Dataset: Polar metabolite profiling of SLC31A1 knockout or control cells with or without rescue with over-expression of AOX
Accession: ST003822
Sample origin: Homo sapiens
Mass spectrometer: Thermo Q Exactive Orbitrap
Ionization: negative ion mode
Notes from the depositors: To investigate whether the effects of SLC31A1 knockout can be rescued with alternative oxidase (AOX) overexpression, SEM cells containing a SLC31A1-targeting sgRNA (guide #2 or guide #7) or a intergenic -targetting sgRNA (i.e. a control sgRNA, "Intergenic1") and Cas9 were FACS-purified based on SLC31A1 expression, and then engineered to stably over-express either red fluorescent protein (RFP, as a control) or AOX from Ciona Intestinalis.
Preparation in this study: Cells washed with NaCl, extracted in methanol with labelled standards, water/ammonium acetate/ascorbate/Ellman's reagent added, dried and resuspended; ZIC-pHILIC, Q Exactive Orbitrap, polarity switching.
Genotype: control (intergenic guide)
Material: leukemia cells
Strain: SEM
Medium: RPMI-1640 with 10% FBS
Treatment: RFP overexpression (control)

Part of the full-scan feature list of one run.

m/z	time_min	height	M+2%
93.035	9.30	2.3e5	-
411.105	9.30	1.9e5	-
123.056	9.30	1.8e5	-
237.125	9.30	1.5e5	-
223.046	9.30	1.4e5	-
521.114	9.30	1.3e5	-
129.017	9.30	1.3e5	-
427.075	9.30	1.2e5	-
246.024	9.30	1.2e5	-
232.046	9.30	1.2e5	-
277.145	9.30	1.2e5	-
403.090	9.30	8.5e4	-
299.041	9.30	8.1e4	-
493.064	9.30	7.3e4	-
521.060	9.30	7.2e4	-
345.083	9.32	1.4e5	-
75.009	9.32	1.1e6	-
335.043	9.32	7.5e5	-
251.041	9.32	3.7e5	-
336.066	9.32	3.4e5	-
183.030	9.32	3.1e5	-
193.008	9.32	2.9e5	-
141.020	9.32	2.9e5	-
175.052	9.32	2.8e5	-
189.041	9.32	2.1e5	-
381.048	9.32	1.8e5	-
116.035	9.32	1.5e5	-
140.983	9.32	1.4e5	-
121.041	9.32	1.3e5	-
497.077	9.32	1.2e5	-
479.085	9.32	1.2e5	-
125.002	9.32	1.0e5	-
537.109	9.32	9.9e4	-
337.059	9.32	9.8e4	-
259.985	9.32	9.2e4	-
531.099	9.32	8.6e4	-
303.054	9.32	7.8e4	-
478.073	9.32	7.7e4	-
308.981	9.32	7.6e4	-
238.979	9.32	7.5e4	-
